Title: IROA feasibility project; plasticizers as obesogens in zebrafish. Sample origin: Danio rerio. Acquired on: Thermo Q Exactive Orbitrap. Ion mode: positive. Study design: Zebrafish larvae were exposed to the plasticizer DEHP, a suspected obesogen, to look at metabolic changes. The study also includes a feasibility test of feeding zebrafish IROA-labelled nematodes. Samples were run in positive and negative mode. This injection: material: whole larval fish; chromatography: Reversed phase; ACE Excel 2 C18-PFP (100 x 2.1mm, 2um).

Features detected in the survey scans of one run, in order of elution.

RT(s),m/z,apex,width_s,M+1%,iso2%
926,459.244,4.2e4,54,-,-
926,356.353,3.9e4,3,24,-
926,378.334,3.8e4,3,20,-
927,221.153,1.9e5,3,15,-
927,88.076,1.2e5,1,-,-
927,217.159,4.2e4,3,-,-
927,350.325,6.9e4,4,28,53
927,228.231,4.9e4,4,-,-
928,85.076,9.0e4,2,-,-
928,434.467,3.9e4,3,32,-
929,149.023,1.3e5,5,-,-
929,279.158,1.2e5,4,16,-
929,88.076,1.2e5,3,-,-
929,429.261,7.2e4,3,19,-
930,251.047,9.7e4,2,12,-
930,407.278,7.2e4,3,26,-
933,85.076,1.0e5,3,-,-
933,434.467,4.0e4,4,-,-
935,135.080,7.9e4,3,-,-
935,286.309,5.4e4,6,-,-
935,798.330,3.8e4,40,-,-
936,925.270,4.7e4,16,-,-
937,311.294,1.1e5,3,23,-
937,85.076,9.3e4,1,-,-
937,371.314,4.6e4,8,-,-
937,433.996,4.0e4,10,-,-
937,177.113,4.6e4,169,-,-
938,85.076,8.2e4,1,-,-
938,926.272,3.8e4,31,-,-
940,433.987,4.1e4,3,-,-
940,393.199,5.7e4,56,-,-
940,85.076,1.3e5,1,-,-
940,537.148,8.8e4,3,47,32
940,167.055,4.3e4,3,-,-
940,113.071,3.9e4,11,-,-
941,559.132,2.7e5,3,48,32
941,223.063,1.6e5,3,-,-
941,519.139,1.4e5,3,49,32
941,331.190,1.2e5,3,24,-
941,190.071,5.6e4,3,-,-
941,297.080,4.2e4,4,28,-
943,98.071,3.8e4,77,-,-
943,924.271,5.5e4,16,-,-
943,104.107,6.2e4,46,-,-
943,85.076,1.7e5,1,-,-
943,71.085,7.3e4,1,-,-
944,88.076,1.3e5,32,-,-
944,83.040,4.8e4,6,-,-
944,90.526,1.3e5,23,-,-
944,325.309,4.2e4,17,-,-
945,256.300,1.9e5,7,20,-
945,71.085,1.5e5,2,-,-
945,109.522,1.1e5,320,-,-
945,235.205,7.5e4,3,-,-
945,81.520,4.4e4,2,-,-
945,83.041,4.3e4,2,-,-
945,243.188,6.9e4,2,-,-
945,219.174,7.6e4,3,-,-
945,684.196,4.0e4,1,-,-
945,71.083,3.9e4,1,-,-
946,84.058,7.7e4,13,-,-
946,85.101,6.6e4,3,-,-
946,786.597,4.1e4,114,-,-
947,437.231,1.7e5,110,-,-
947,393.205,4.7e4,1,-,-
947,71.085,1.7e5,2,-,-
947,304.298,1.4e5,3,21,-
947,756.549,4.7e4,74,-,-
947,340.358,6.6e4,13,-,-
947,243.385,6.4e4,1,-,-
947,90.976,1.3e5,152,-,-
947,71.060,5.5e4,69,-,-
947,83.080,5.5e4,12,-,-
947,393.198,8.0e4,1,-,-
947,356.351,6.9e4,7,-,-
948,74.060,2.1e5,2,-,-
948,806.566,5.8e4,49,-,-
948,241.891,5.1e4,3,-,-
948,925.269,3.9e4,11,-,-
948,370.355,5.0e4,113,-,-
948,85.101,6.2e4,4,-,-
948,389.266,4.0e4,4,-,-
949,646.539,5.3e4,2,-,-
949,83.041,4.5e4,2,-,-
949,127.111,2.4e5,3,13,-
949,422.290,1.3e5,2,-,-
949,427.243,1.2e5,3,31,-
949,270.277,5.2e4,3,-,-
949,109.101,4.7e4,4,-,-
949,313.273,4.0e4,4,-,-
949,111.522,3.8e4,3,-,-
949,405.262,1.3e5,2,26,-
949,331.284,9.4e4,3,25,-
949,84.058,6.1e4,29,-,-
949,74.096,6.0e4,268,-,-
949,812.618,3.8e4,26,-,-
950,279.159,4.2e4,5,-,-
950,71.085,1.2e5,2,-,-
950,243.187,4.2e4,2,-,-
951,83.040,4.4e4,3,-,-
